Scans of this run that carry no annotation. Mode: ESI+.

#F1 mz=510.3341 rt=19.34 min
data <- data.frame(mz = c(98.0916, 105.0826, 130.0589, 278.1115, 292.0969, 293.0981, 373.1451, 409.1807, 508.2483, 510.3320),
  abundance = c(9, 5, 5, 7, 17, 7, 8, 6, 34, 100))

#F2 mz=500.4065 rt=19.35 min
data <- data.frame(mz = c(95.0756, 100.0763, 110.0624, 118.0877, 319.1054, 482.3458, 483.3692, 484.3677, 498.2556, 500.3995),
  abundance = c(3, 3, 4, 3, 3, 3, 5, 5, 5, 100))

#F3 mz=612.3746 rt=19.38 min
data <- data.frame(mz = c(105.0643, 119.0785, 121.0587, 288.0910, 382.1353, 478.1356, 595.3326, 596.3491, 610.2055, 612.3668),
  abundance = c(58, 27, 29, 32, 30, 36, 38, 43, 33, 100))

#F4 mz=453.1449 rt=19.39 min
data <- data.frame(mz = c(270.0872, 288.1031, 302.1147, 316.0945, 317.0987, 363.3022, 381.3236, 399.3192, 400.3230, 451.3180),
  abundance = c(20, 24, 24, 100, 23, 26, 16, 21, 15, 16))

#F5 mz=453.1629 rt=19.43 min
data <- data.frame(mz = c(119.0818, 302.1115, 316.0988, 355.2630, 356.2631, 399.3231, 401.2701, 413.2564, 451.3103, 453.1625),
  abundance = c(13, 32, 26, 63, 13, 11, 18, 31, 19, 100))

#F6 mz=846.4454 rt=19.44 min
data <- data.frame(mz = c(107.0834, 119.0840, 120.0867, 135.0771, 415.2105, 416.2133, 417.2170, 432.2367, 433.2384, 437.1910),
  abundance = c(7, 42, 11, 7, 100, 83, 17, 20, 16, 5))

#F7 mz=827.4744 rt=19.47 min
data <- data.frame(mz = c(437.1919, 438.1950, 439.1987),
  abundance = c(100, 68, 14))

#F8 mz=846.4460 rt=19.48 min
data <- data.frame(mz = c(119.0825, 120.0865, 135.0811, 281.1362, 415.2092, 416.2121, 417.2141, 432.2394, 433.2482, 437.1908),
  abundance = c(45, 12, 9, 6, 100, 77, 20, 15, 15, 8))

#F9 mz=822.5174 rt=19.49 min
data <- data.frame(mz = c(119.0841, 120.0877, 135.0774, 415.2099, 416.2134, 417.2220, 423.3067, 432.2401, 433.2409, 437.1914),
  abundance = c(20, 10, 9, 100, 52, 10, 6, 30, 19, 64))

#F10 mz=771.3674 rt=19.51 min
data <- data.frame(mz = c(314.1269, 357.1589, 358.1612, 359.1626, 360.1324, 361.1341, 379.1465, 413.2633, 415.2152, 437.1901),
  abundance = c(8, 100, 28, 5, 21, 3, 3, 6, 4, 3))

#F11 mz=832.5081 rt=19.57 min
data <- data.frame(mz = c(105.0677, 121.0596, 360.1325, 413.2704, 421.2984, 437.1901, 815.4720, 816.4846, 817.4664, 832.5094),
  abundance = c(50, 38, 21, 15, 24, 17, 13, 29, 28, 100))

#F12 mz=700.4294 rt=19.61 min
data <- data.frame(mz = c(105.0680, 121.0597, 133.0869, 269.1561, 309.1884, 579.3344, 683.4003, 684.4052, 685.3940, 700.4247),
  abundance = c(38, 13, 6, 7, 5, 6, 63, 26, 6, 100))

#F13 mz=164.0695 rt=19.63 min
data <- data.frame(mz = c(102.0589, 102.9465, 103.0499, 105.0675, 105.9319, 106.0692, 107.0919, 122.0979, 148.0078),
  abundance = c(3, 2, 18, 100, 4, 22, 7, 5, 5))

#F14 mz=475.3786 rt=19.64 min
data <- data.frame(mz = c(105.0605, 107.0819, 257.1485, 332.2187, 439.3253, 455.3128, 456.2303, 457.3133, 473.2427, 473.3159),
  abundance = c(51, 74, 72, 70, 78, 58, 58, 74, 100, 99))

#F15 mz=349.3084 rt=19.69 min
data <- data.frame(mz = c(91.0492, 105.0737, 107.0969, 121.1014, 286.1379, 315.2029, 318.1649, 331.2913, 332.0499, 347.2545),
  abundance = c(38, 69, 19, 21, 18, 21, 21, 100, 23, 23))

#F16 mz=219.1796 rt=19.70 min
data <- data.frame(mz = c(91.0502, 95.0807, 103.0506, 105.0680, 107.0834, 115.0521, 117.0674, 119.0839, 129.0686, 131.0838),
  abundance = c(56, 38, 47, 100, 74, 39, 41, 41, 35, 35))

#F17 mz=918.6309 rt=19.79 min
data <- data.frame(mz = c(355.2599, 356.2657, 357.2683, 374.2714, 413.2712, 468.3285, 469.3316, 470.3347, 471.3193, 473.2878),
  abundance = c(47, 45, 20, 10, 10, 57, 86, 67, 11, 100))

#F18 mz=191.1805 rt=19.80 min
data <- data.frame(mz = c(91.0510, 95.0785, 105.0602, 106.0763, 109.1201, 119.0811, 120.0422, 121.1018, 130.0871, 135.1104),
  abundance = c(32, 39, 68, 41, 32, 100, 37, 57, 33, 35))

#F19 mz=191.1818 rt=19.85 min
data <- data.frame(mz = c(91.0478, 92.0515, 93.0767, 103.0463, 105.0711, 106.0783, 107.0824, 119.0552, 121.0949, 135.1102),
  abundance = c(82, 26, 19, 38, 100, 19, 76, 22, 28, 34))

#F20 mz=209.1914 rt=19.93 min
data <- data.frame(mz = c(89.0318, 98.0603, 107.0714, 108.0794, 115.0554, 120.0850, 125.0742, 130.0614, 135.1156, 140.1448),
  abundance = c(44, 44, 60, 91, 84, 56, 36, 100, 38, 36))

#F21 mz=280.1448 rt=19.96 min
data <- data.frame(mz = c(103.0484, 109.1023, 121.0222, 139.0402, 140.0487, 262.1447, 264.8064, 267.1129, 271.0979, 280.1427),
  abundance = c(50, 53, 43, 29, 42, 59, 35, 41, 41, 100))

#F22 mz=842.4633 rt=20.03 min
data <- data.frame(mz = c(278.0936, 280.1426, 281.1450, 318.1735, 326.1526, 327.1491, 328.1524, 337.2332, 423.2972, 429.1615),
  abundance = c(5, 28, 15, 10, 100, 45, 9, 5, 8, 6))

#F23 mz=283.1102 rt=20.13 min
data <- data.frame(mz = c(106.0623, 140.0530, 141.0654, 146.0638, 167.0700, 168.0814, 241.0972, 269.0882, 270.0938, 281.2175),
  abundance = c(4, 6, 6, 6, 4, 13, 5, 100, 29, 5))

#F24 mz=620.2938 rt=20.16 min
data <- data.frame(mz = c(273.1202, 301.0899, 327.1422, 328.1504, 345.1526, 370.2088, 424.1375, 431.1970, 589.3829, 603.2753),
  abundance = c(32, 26, 100, 27, 86, 35, 27, 52, 39, 41))

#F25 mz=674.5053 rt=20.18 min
data <- data.frame(mz = c(117.0844, 291.2183, 331.1076, 349.2586, 367.2654, 407.3097, 434.0990, 657.4716, 658.4827, 674.5017),
  abundance = c(12, 22, 5, 22, 7, 5, 5, 62, 24, 100))

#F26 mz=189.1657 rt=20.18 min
data <- data.frame(mz = c(91.0482, 95.0814, 96.0830, 102.0451, 103.0507, 105.0680, 107.0886, 115.0556, 117.0580, 128.0596),
  abundance = c(94, 29, 21, 20, 24, 100, 49, 23, 38, 23))

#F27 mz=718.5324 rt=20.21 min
data <- data.frame(mz = c(107.0863, 175.1287, 291.2094, 349.2717, 350.2600, 701.5095, 702.5096, 716.3501, 716.4998, 718.5305),
  abundance = c(7, 7, 7, 7, 9, 44, 25, 9, 9, 100))

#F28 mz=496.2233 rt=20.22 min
data <- data.frame(mz = c(255.0860, 256.0992, 283.0842, 284.0847, 288.0893, 302.1039, 303.1068, 341.1588, 359.1741, 360.1771),
  abundance = c(13, 16, 14, 11, 18, 44, 6, 7, 100, 19))

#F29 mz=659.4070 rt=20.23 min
data <- data.frame(mz = c(260.0993, 262.1195, 277.0945, 278.1094, 285.0991, 486.3340, 523.3512, 641.3869, 642.3949, 659.4035),
  abundance = c(6, 5, 6, 39, 4, 7, 10, 20, 6, 100))

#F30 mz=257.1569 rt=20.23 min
data <- data.frame(mz = c(93.0635, 95.0799, 96.0926, 103.0526, 105.0662, 107.0820, 113.1211, 119.0816, 120.0410, 182.0572),
  abundance = c(67, 80, 69, 77, 72, 100, 80, 70, 45, 67))

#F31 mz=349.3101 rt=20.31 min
data <- data.frame(mz = c(95.0787, 105.0643, 107.0838, 121.1052, 133.0966, 303.1440, 313.2825, 321.1567, 331.2888, 332.2967),
  abundance = c(37, 46, 94, 49, 39, 87, 71, 76, 100, 35))

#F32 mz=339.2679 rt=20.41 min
data <- data.frame(mz = c(105.0648, 119.0930, 294.1814, 296.2907, 297.0844, 305.2341, 321.2514, 322.2587, 325.0773, 337.2332),
  abundance = c(8, 9, 8, 19, 8, 8, 21, 11, 11, 100))

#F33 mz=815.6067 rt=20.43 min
data <- data.frame(mz = c(278.1027, 357.2774, 363.2461, 369.2794, 370.2783, 387.2893, 388.2896, 405.2952, 423.3156, 424.3250),
  abundance = c(33, 34, 24, 100, 71, 92, 60, 25, 39, 32))

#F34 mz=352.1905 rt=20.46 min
data <- data.frame(mz = c(91.0468, 105.0672, 119.0908, 120.0464, 308.1957, 311.1575, 334.1792, 335.1810, 336.1954, 352.1891),
  abundance = c(3, 5, 2, 2, 3, 3, 100, 22, 2, 28))

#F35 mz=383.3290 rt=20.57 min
data <- data.frame(mz = c(93.0656, 95.0804, 105.0671, 107.0844, 119.0891, 305.2486, 323.2637, 329.2456, 365.3191, 366.3212),
  abundance = c(15, 13, 38, 15, 17, 13, 17, 14, 100, 36))

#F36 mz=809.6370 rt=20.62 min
data <- data.frame(mz = c(355.2689, 357.2760, 373.2780, 374.2808, 383.3283, 384.3308, 385.3398, 401.3385, 402.3418, 403.3519),
  abundance = c(5, 4, 4, 4, 61, 33, 5, 100, 60, 6))

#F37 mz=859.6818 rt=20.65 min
data <- data.frame(mz = c(413.2752, 441.3329, 442.3380, 442.4949, 443.3349, 471.2343, 472.2339, 473.3029, 482.3621, 483.3612),
  abundance = c(4, 100, 95, 4, 26, 5, 4, 6, 10, 11))

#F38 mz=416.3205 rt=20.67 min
data <- data.frame(mz = c(105.0669, 269.0789, 281.0936, 341.2674, 363.3102, 381.2793, 397.3073, 398.3539, 414.2880, 416.3170),
  abundance = c(10, 11, 100, 11, 13, 11, 46, 41, 14, 60))

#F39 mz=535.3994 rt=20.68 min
data <- data.frame(mz = c(105.0714, 107.0781, 300.1064, 383.1980, 401.2205, 480.3022, 498.2993, 516.3068, 533.3763, 535.3948),
  abundance = c(1, 1, 1, 1, 3, 1, 1, 1, 18, 100))

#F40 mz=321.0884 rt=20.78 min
data <- data.frame(mz = c(261.0670, 262.0734, 279.0745, 280.0746, 289.0571, 290.0642, 307.0696, 308.0752, 309.0733, 321.0872),
  abundance = c(17, 5, 90, 17, 23, 3, 100, 16, 4, 36))

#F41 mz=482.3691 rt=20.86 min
data <- data.frame(mz = c(118.0885, 130.0594, 309.2506, 349.2913, 367.2962, 385.2971, 465.2144, 465.3375, 466.2611, 480.3293),
  abundance = c(27, 28, 29, 26, 76, 44, 100, 78, 29, 38))

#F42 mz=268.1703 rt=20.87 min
data <- data.frame(mz = c(95.0441, 103.0570, 115.0595, 130.0650, 155.0738, 161.0460, 167.0774, 168.0780, 249.1013, 268.1707),
  abundance = c(2, 2, 2, 13, 5, 2, 4, 3, 2, 100))

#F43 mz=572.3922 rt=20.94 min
data <- data.frame(mz = c(102.0506, 245.1790, 300.2140, 310.2122, 328.2108, 329.2126, 437.2515, 439.1333, 441.2884, 552.2101),
  abundance = c(7, 6, 28, 5, 100, 16, 5, 5, 17, 6))

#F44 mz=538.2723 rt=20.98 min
data <- data.frame(mz = c(280.1428, 285.1030, 291.0732, 308.1301, 383.2124, 384.2114, 401.2215, 402.2243, 535.3904, 536.3925),
  abundance = c(7, 6, 13, 11, 30, 11, 100, 24, 19, 12))

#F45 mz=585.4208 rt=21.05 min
data <- data.frame(mz = c(102.0520, 314.2376, 342.2258, 343.2308, 455.3102, 456.3095, 457.3244, 568.4058, 569.4186, 583.3225),
  abundance = c(12, 7, 71, 19, 100, 26, 5, 7, 6, 3))

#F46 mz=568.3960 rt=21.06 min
data <- data.frame(mz = c(102.0507, 129.0515, 280.1275, 321.2461, 342.2312, 413.1349, 455.3000, 469.3107, 565.3441, 566.4149),
  abundance = c(48, 67, 56, 75, 98, 51, 100, 45, 56, 53))

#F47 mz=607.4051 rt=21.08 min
data <- data.frame(mz = c(266.1831, 277.0911, 321.2362, 345.1787, 357.2101, 363.2533, 412.1484, 431.2473, 605.3971, 607.3980),
  abundance = c(10, 8, 7, 5, 5, 10, 7, 5, 5, 100))

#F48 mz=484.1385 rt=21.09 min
data <- data.frame(mz = c(130.0651, 340.1000, 344.0913, 354.2155, 356.0940, 368.0940, 384.1006, 465.3333, 466.2791, 484.1369),
  abundance = c(22, 3, 3, 5, 5, 6, 3, 2, 3, 100))

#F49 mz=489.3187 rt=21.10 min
data <- data.frame(mz = c(105.0622, 130.0639, 131.0725, 356.0937, 357.0983, 454.2805, 486.1512, 487.1536, 487.3160, 489.3177),
  abundance = c(4, 9, 4, 4, 3, 4, 4, 34, 30, 100))

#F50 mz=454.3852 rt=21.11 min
data <- data.frame(mz = c(105.0689, 107.0829, 109.1038, 305.0918, 365.3197, 366.3221, 381.3108, 383.3289, 384.3300, 401.3364),
  abundance = c(4, 4, 5, 11, 100, 21, 7, 73, 25, 12))

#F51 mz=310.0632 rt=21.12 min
data <- data.frame(mz = c(250.0429, 251.0427, 268.0559, 269.0554, 278.0363, 279.0490, 280.0350, 296.0455, 297.0492, 298.0528),
  abundance = c(37, 3, 46, 7, 28, 6, 3, 100, 20, 6))

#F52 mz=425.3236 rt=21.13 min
data <- data.frame(mz = c(105.0628, 107.0848, 109.0179, 259.1013, 282.2456, 309.2675, 387.2331, 407.2895, 423.2841, 425.3229),
  abundance = c(15, 17, 10, 10, 27, 23, 10, 18, 18, 100))

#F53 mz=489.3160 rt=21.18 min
data <- data.frame(mz = c(107.0809, 132.0507, 355.2968, 453.3533, 462.9035, 471.3232, 472.3003, 487.1650, 487.3306, 489.3152),
  abundance = c(2, 1, 1, 2, 2, 3, 2, 7, 11, 100))

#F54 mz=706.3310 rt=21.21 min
data <- data.frame(mz = c(327.1456, 345.1580, 346.1534, 363.2482, 367.2981, 385.3095, 413.1751, 431.1837, 499.2325, 706.3330),
  abundance = c(100, 60, 21, 22, 23, 19, 30, 29, 20, 44))

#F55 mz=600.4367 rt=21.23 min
data <- data.frame(mz = c(101.0573, 102.0607, 291.2064, 306.0895, 383.3279, 401.3494, 455.3107, 456.3145, 583.4182, 585.4158),
  abundance = c(100, 18, 9, 10, 12, 15, 26, 13, 11, 9))

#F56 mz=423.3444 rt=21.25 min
data <- data.frame(mz = c(95.0811, 107.0826, 323.1420, 349.2906, 365.1185, 367.2982, 387.3284, 405.3478, 407.3166, 421.2862),
  abundance = c(40, 42, 35, 33, 71, 49, 35, 44, 37, 100))

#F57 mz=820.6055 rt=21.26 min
data <- data.frame(mz = c(291.2074, 349.2606, 363.2600, 371.1942, 397.2119, 404.0911, 424.2161, 523.4039, 805.5526, 806.5400),
  abundance = c(32, 38, 41, 38, 33, 32, 30, 30, 100, 80))

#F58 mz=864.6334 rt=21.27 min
data <- data.frame(mz = c(299.2522, 361.0782, 375.1658, 380.1232, 437.2520, 446.2467, 447.2991, 448.2475, 529.3301, 659.3914),
  abundance = c(100, 57, 48, 65, 60, 82, 99, 50, 55, 45))

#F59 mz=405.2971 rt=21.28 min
data <- data.frame(mz = c(109.0636, 143.0835, 349.2897, 350.2903, 367.2928, 368.3109, 369.2514, 374.1390, 389.2775, 403.2675),
  abundance = c(46, 43, 49, 39, 100, 44, 44, 47, 42, 55))

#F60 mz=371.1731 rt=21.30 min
data <- data.frame(mz = c(255.0925, 267.0929, 268.0990, 269.1069, 270.1099, 281.1090, 283.2586, 313.0973, 353.1620, 371.1739),
  abundance = c(2, 4, 13, 21, 3, 3, 3, 6, 12, 100))

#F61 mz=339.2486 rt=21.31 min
data <- data.frame(mz = c(95.0799, 105.0853, 294.1349, 303.9413, 305.2444, 322.2653, 323.2664, 324.3112, 337.2148, 339.2508),
  abundance = c(8, 16, 9, 9, 21, 7, 8, 21, 20, 100))

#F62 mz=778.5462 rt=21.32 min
data <- data.frame(mz = c(278.0923, 339.2475, 356.2058, 404.1354, 466.3272, 604.5286, 761.5275, 762.5202, 763.5352, 778.5482),
  abundance = c(4, 5, 3, 5, 4, 4, 11, 8, 6, 100))

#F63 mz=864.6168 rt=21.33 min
data <- data.frame(mz = c(343.0825, 359.2180, 382.4549, 421.1419, 445.2397, 485.3344, 489.2964, 524.1700, 701.3841, 754.1536),
  abundance = c(64, 82, 57, 59, 98, 64, 89, 100, 63, 63))

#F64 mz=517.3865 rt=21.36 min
data <- data.frame(mz = c(288.0857, 365.0986, 374.1119, 386.1188, 465.2808, 476.2331, 484.3173, 502.3318, 515.3290, 517.3854),
  abundance = c(8, 2, 2, 2, 2, 2, 4, 5, 7, 100))

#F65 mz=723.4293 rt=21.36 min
data <- data.frame(mz = c(299.2546, 365.2670, 397.3066, 415.2999, 473.3354, 568.4052, 579.3112, 580.3033, 721.4509, 723.4306),
  abundance = c(9, 7, 7, 11, 7, 7, 17, 14, 10, 100))

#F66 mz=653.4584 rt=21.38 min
data <- data.frame(mz = c(305.1629, 326.1642, 363.2250, 380.1116, 443.2914, 455.3156, 483.2856, 650.4646, 651.4231, 651.5007),
  abundance = c(43, 44, 49, 59, 57, 51, 43, 100, 75, 76))

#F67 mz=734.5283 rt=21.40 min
data <- data.frame(mz = c(117.0891, 353.1970, 453.2884, 591.3602, 715.5073, 717.4991, 718.5060, 719.5184, 732.5425, 734.5266),
  abundance = c(4, 4, 3, 3, 4, 29, 13, 4, 18, 100))

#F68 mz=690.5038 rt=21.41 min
data <- data.frame(mz = c(102.0547, 309.1944, 328.2090, 354.2382, 441.2928, 554.3732, 673.4667, 674.4784, 675.4891, 690.4980),
  abundance = c(9, 7, 8, 6, 19, 16, 58, 17, 11, 100))

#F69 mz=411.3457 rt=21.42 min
data <- data.frame(mz = c(95.0795, 105.0641, 271.2039, 286.1764, 287.1820, 300.1548, 322.2682, 361.2506, 409.1832, 409.3046),
  abundance = c(15, 23, 21, 100, 67, 13, 29, 16, 53, 36))

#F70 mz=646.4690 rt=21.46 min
data <- data.frame(mz = c(309.1852, 319.1430, 384.2236, 385.2298, 503.3087, 628.4877, 629.4545, 630.4534, 644.3519, 646.4733),
  abundance = c(7, 5, 6, 5, 6, 18, 39, 15, 9, 100))

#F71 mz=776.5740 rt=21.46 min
data <- data.frame(mz = c(107.0774, 394.1658, 395.2331, 405.3363, 407.3098, 469.3319, 500.1783, 759.5587, 760.5617, 776.5670),
  abundance = c(8, 9, 8, 9, 15, 11, 8, 19, 13, 100))

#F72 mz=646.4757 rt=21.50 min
data <- data.frame(mz = c(133.0811, 353.2147, 503.3124, 509.1390, 585.4092, 628.4963, 629.4523, 630.4499, 631.4417, 646.4703),
  abundance = c(3, 4, 8, 4, 3, 14, 44, 16, 4, 100))

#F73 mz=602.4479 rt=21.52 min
data <- data.frame(mz = c(101.0588, 133.0872, 353.2138, 415.2443, 459.2913, 585.4158, 586.4259, 587.4171, 600.3371, 602.4493),
  abundance = c(8, 6, 9, 7, 12, 100, 32, 6, 6, 76))

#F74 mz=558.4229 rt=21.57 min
data <- data.frame(mz = c(371.2191, 415.2496, 502.3299, 503.3204, 520.3381, 541.3911, 542.3948, 543.3935, 556.3458, 558.4200),
  abundance = c(13, 35, 20, 19, 12, 100, 22, 14, 14, 64))

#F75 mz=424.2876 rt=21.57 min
data <- data.frame(mz = c(105.0684, 107.0838, 334.1730, 357.2794, 358.2767, 369.2775, 370.2756, 387.2912, 388.2741, 424.2838),
  abundance = c(10, 9, 8, 30, 11, 100, 29, 17, 7, 39))

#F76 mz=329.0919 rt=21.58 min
data <- data.frame(mz = c(95.0796, 105.0637, 269.0684, 270.0775, 271.0809, 277.2589, 295.2550, 302.0730, 327.1280, 329.0913),
  abundance = c(4, 5, 11, 18, 5, 4, 7, 6, 3, 100))

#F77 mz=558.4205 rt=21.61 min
data <- data.frame(mz = c(133.0869, 365.2817, 415.2536, 502.3267, 503.3336, 520.3312, 541.3864, 542.4014, 556.3733, 558.4200),
  abundance = c(8, 9, 30, 16, 9, 9, 100, 47, 12, 49))

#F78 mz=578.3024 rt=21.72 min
data <- data.frame(mz = c(278.1058, 283.0958, 284.0895, 288.0953, 302.1002, 303.1022, 383.2092, 401.2169, 402.2239, 576.3832),
  abundance = c(19, 17, 33, 12, 26, 15, 27, 100, 24, 14))

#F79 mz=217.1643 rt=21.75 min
data <- data.frame(mz = c(91.0496, 105.0676, 115.0529, 116.0611, 129.0673, 131.0839, 144.0551, 149.0980, 159.0808, 160.0821),
  abundance = c(34, 32, 36, 44, 22, 67, 20, 20, 100, 19))

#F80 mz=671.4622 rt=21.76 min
data <- data.frame(mz = c(102.0532, 300.2224, 328.2102, 344.2500, 345.2495, 425.3245, 441.2979, 442.2951, 554.3782, 555.3696),
  abundance = c(29, 14, 35, 97, 20, 18, 100, 25, 72, 17))

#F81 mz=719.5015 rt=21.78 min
data <- data.frame(mz = c(95.0821, 267.2654, 268.2766, 324.3555, 337.2124, 355.3483, 361.2347, 425.3210, 716.3948, 717.4207),
  abundance = c(55, 62, 44, 49, 46, 54, 51, 48, 77, 100))

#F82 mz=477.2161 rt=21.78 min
data <- data.frame(mz = c(393.1348, 405.1416, 406.1417, 420.1371, 421.1491, 433.1583, 434.1614, 437.1202, 475.3307, 477.2144),
  abundance = c(4, 8, 7, 4, 9, 5, 4, 9, 5, 100))

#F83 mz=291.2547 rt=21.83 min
data <- data.frame(mz = c(91.0487, 107.0777, 121.0901, 142.0512, 261.0716, 262.1311, 272.1454, 275.0556, 289.1086, 289.2440),
  abundance = c(75, 100, 37, 34, 37, 34, 49, 34, 38, 53))

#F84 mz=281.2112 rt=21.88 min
data <- data.frame(mz = c(95.0836, 96.0889, 97.0541, 98.0592, 105.0619, 107.0866, 109.1014, 123.1240, 151.1445, 279.1981),
  abundance = c(60, 23, 34, 26, 82, 60, 39, 21, 21, 100))

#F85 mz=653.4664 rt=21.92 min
data <- data.frame(mz = c(95.0811, 117.0875, 267.2794, 274.1544, 321.1997, 373.1975, 397.2334, 441.3195, 601.3901, 651.3954),
  abundance = c(58, 57, 100, 70, 70, 69, 52, 75, 60, 90))

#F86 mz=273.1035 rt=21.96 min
data <- data.frame(mz = c(105.0328, 109.0973, 113.0668, 140.0494, 141.0521, 167.0598, 185.0811, 255.0907, 271.0775, 273.1022),
  abundance = c(3, 3, 2, 24, 3, 7, 2, 3, 2, 100))

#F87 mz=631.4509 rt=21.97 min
data <- data.frame(mz = c(95.0834, 117.0856, 133.0869, 267.2738, 315.1956, 382.1214, 614.5032, 615.4977, 629.3055, 629.4880),
  abundance = c(41, 35, 33, 57, 61, 31, 89, 37, 32, 100))

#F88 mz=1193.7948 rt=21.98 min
data <- data.frame(mz = c(342.2338, 343.2275, 382.1209, 586.4040, 587.4113, 608.3882, 609.3850, 610.3919, 624.3666, 1172.7996),
  abundance = c(4, 5, 2, 18, 12, 100, 36, 9, 2, 3))

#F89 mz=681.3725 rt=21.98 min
data <- data.frame(mz = c(259.0868, 260.0941, 261.0888, 277.0978, 278.1049, 279.1122, 407.2671, 500.4108, 566.5238, 681.3775),
  abundance = c(9, 15, 8, 26, 100, 17, 8, 9, 7, 81))

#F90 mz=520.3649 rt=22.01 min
data <- data.frame(mz = c(119.0808, 146.0601, 263.2320, 270.0809, 281.2437, 288.0856, 330.1294, 426.2983, 502.2536, 518.3592),
  abundance = c(30, 67, 17, 46, 37, 100, 21, 49, 16, 21))

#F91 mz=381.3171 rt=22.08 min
data <- data.frame(mz = c(91.0446, 105.0670, 109.0984, 119.0828, 259.0724, 324.3250, 354.2175, 363.3020, 364.1071, 365.1076),
  abundance = c(11, 16, 13, 18, 12, 14, 10, 13, 100, 14))

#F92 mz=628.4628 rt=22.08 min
data <- data.frame(mz = c(277.0955, 289.1463, 299.2505, 301.1700, 327.0812, 371.1819, 513.3668, 575.4575, 625.3568, 628.4620),
  abundance = c(41, 29, 29, 22, 22, 23, 23, 28, 38, 100))

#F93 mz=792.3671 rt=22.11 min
data <- data.frame(mz = c(327.1432, 389.2596, 390.2802, 413.1779, 414.1832, 585.2564, 603.5346, 604.5348, 605.5297, 792.3633),
  abundance = c(26, 19, 15, 15, 11, 10, 100, 51, 9, 34))

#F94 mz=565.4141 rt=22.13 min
data <- data.frame(mz = c(102.0519, 267.2610, 278.0998, 279.1046, 311.2832, 328.1210, 356.2737, 384.2721, 385.2601, 563.2863),
  abundance = c(34, 25, 23, 20, 30, 20, 85, 100, 20, 22))

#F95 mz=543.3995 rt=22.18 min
data <- data.frame(mz = c(109.0959, 133.0734, 267.2645, 268.2691, 293.0771, 371.2239, 384.2181, 505.3484, 529.3382, 541.2783),
  abundance = c(72, 99, 100, 67, 64, 90, 66, 65, 66, 86))

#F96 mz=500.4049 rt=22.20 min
data <- data.frame(mz = c(120.0511, 154.0848, 262.1754, 282.2819, 356.3188, 357.3321, 482.3973, 483.3890, 484.3837, 500.4010),
  abundance = c(13, 11, 42, 19, 74, 18, 99, 61, 15, 100))

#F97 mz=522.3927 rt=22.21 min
data <- data.frame(mz = c(133.0814, 267.2682, 270.0768, 288.0861, 300.0879, 344.0755, 519.3976, 520.1802, 520.3340, 522.3871),
  abundance = c(4, 4, 4, 11, 5, 5, 6, 10, 4, 100))

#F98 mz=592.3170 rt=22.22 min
data <- data.frame(mz = c(130.0648, 256.1028, 286.1823, 288.0897, 302.1054, 397.2174, 398.2280, 415.2376, 416.2398, 592.3229),
  abundance = c(10, 9, 14, 10, 15, 20, 9, 100, 30, 92))

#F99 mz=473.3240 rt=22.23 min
data <- data.frame(mz = c(105.0639, 268.1113, 269.1075, 296.1179, 394.2239, 413.3040, 414.3096, 453.2123, 454.2296, 471.2291),
  abundance = c(12, 13, 14, 10, 10, 60, 19, 13, 10, 100))

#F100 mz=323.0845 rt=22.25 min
data <- data.frame(mz = c(261.0490, 262.0486, 271.0853, 272.0903, 289.0416, 290.0505, 305.0748, 306.0783, 307.0657, 323.0839),
  abundance = c(4, 2, 7, 7, 2, 2, 11, 3, 3, 100))

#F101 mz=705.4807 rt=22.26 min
data <- data.frame(mz = c(102.0511, 342.2274, 364.2605, 365.2528, 405.2959, 455.3112, 456.3129, 568.3905, 569.3957, 705.4703),
  abundance = c(17, 15, 53, 15, 13, 100, 20, 90, 36, 12))

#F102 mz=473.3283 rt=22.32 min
data <- data.frame(mz = c(95.0815, 105.0637, 298.1082, 343.2217, 413.3022, 414.3048, 438.3217, 439.3072, 459.3137, 471.2823),
  abundance = c(10, 20, 10, 10, 100, 26, 11, 9, 9, 41))

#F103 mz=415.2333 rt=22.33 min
data <- data.frame(mz = c(107.0811, 271.1996, 345.2713, 347.2760, 361.2650, 362.2786, 363.2896, 399.2323, 413.1970, 413.2920),
  abundance = c(84, 45, 94, 43, 40, 34, 100, 33, 36, 71))

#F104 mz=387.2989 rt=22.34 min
data <- data.frame(mz = c(105.0657, 147.1150, 291.0688, 297.2751, 315.0652, 324.3263, 325.3334, 351.3053, 385.3905, 387.2996),
  abundance = c(4, 4, 3, 4, 5, 17, 3, 4, 5, 100))

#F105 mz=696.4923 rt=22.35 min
data <- data.frame(mz = c(102.0534, 115.0844, 341.2513, 342.2618, 356.2423, 469.3318, 470.3234, 582.4088, 583.4254, 696.4884),
  abundance = c(22, 15, 100, 18, 18, 66, 17, 60, 14, 12))

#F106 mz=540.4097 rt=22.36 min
data <- data.frame(mz = c(117.0823, 157.1194, 387.2159, 485.3164, 521.2346, 523.3870, 537.3997, 538.1913, 538.3390, 540.4028),
  abundance = c(40, 37, 35, 66, 49, 72, 39, 44, 100, 79))

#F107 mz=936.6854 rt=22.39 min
data <- data.frame(mz = c(120.0442, 286.8782, 334.0185, 353.2207, 365.2659, 480.2528, 483.1920, 509.2545, 510.2489, 750.3624),
  abundance = c(72, 68, 85, 72, 72, 87, 72, 90, 100, 70))

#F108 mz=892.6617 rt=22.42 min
data <- data.frame(mz = c(257.0980, 316.0927, 353.1337, 408.1649, 423.1498, 468.1569, 488.3757, 496.3200, 525.2633, 879.5694),
  abundance = c(72, 59, 62, 65, 69, 59, 59, 66, 59, 100))

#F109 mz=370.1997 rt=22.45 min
data <- data.frame(mz = c(119.0823, 280.1326, 290.1216, 291.1160, 324.3264, 325.3378, 334.1859, 352.1884, 353.1938, 370.1987),
  abundance = c(5, 8, 5, 5, 26, 7, 6, 100, 25, 64))

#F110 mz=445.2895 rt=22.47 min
data <- data.frame(mz = c(95.0775, 105.0640, 107.0803, 287.1956, 426.2920, 426.3557, 427.3741, 443.2644, 443.7136, 445.2911),
  abundance = c(1, 1, 1, 1, 1, 1, 1, 1, 1, 100))

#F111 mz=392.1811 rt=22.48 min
data <- data.frame(mz = c(110.0466, 119.0788, 146.9138, 259.0715, 330.1612, 360.2281, 374.1971, 374.2844, 376.1562, 390.2612),
  abundance = c(56, 55, 56, 57, 56, 57, 73, 62, 100, 67))

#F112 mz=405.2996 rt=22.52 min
data <- data.frame(mz = c(95.0782, 99.0730, 105.0668, 107.0890, 111.0897, 265.1112, 307.1105, 369.2734, 403.2805, 405.2996),
  abundance = c(5, 4, 7, 4, 4, 3, 4, 9, 100, 14))

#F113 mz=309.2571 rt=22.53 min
data <- data.frame(mz = c(105.0664, 107.0812, 117.0669, 130.0748, 131.0864, 145.0972, 253.1866, 254.1994, 291.2557, 309.2562),
  abundance = c(17, 9, 10, 6, 8, 7, 7, 12, 7, 100))

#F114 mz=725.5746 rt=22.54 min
data <- data.frame(mz = c(253.1923, 254.1998, 309.2564, 310.2608, 311.2632, 327.2675, 328.2704, 345.2767, 707.5560, 725.5678),
  abundance = c(5, 8, 100, 26, 3, 83, 24, 8, 4, 7))

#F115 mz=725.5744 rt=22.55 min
data <- data.frame(mz = c(253.1929, 254.2016, 309.2567, 310.2607, 311.2626, 327.2669, 328.2706, 345.2803, 707.5605, 725.5658),
  abundance = c(5, 8, 100, 26, 3, 79, 20, 7, 4, 7))

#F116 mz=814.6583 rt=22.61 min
data <- data.frame(mz = c(381.3153, 382.3143, 383.3189, 399.3237, 400.3304, 417.3321, 452.3731, 453.3755, 454.3794, 798.6360),
  abundance = c(70, 38, 7, 31, 18, 8, 100, 67, 9, 10))

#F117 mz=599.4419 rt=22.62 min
data <- data.frame(mz = c(102.0515, 328.2365, 353.0928, 356.2417, 357.2443, 469.3248, 470.3314, 471.3358, 582.4119, 597.3898),
  abundance = c(20, 5, 5, 73, 18, 100, 25, 4, 14, 5))

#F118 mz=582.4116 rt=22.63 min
data <- data.frame(mz = c(105.0683, 278.0978, 356.2424, 358.1390, 413.2899, 469.3307, 528.3807, 546.3616, 547.3881, 580.3613),
  abundance = c(88, 73, 83, 47, 50, 50, 72, 46, 55, 100))

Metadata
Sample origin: Streptomyces
Mass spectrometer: micrOTOF-Q II
Preparation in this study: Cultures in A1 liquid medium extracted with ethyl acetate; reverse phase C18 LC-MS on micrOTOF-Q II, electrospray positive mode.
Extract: ethyl acetate
Method: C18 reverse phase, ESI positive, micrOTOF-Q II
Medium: A1 liquid medium
Material: bacterial culture extract
Insecticidal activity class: C
Setting: deep sea
Project: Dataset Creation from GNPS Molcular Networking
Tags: Marine, Bacteria
MassIVE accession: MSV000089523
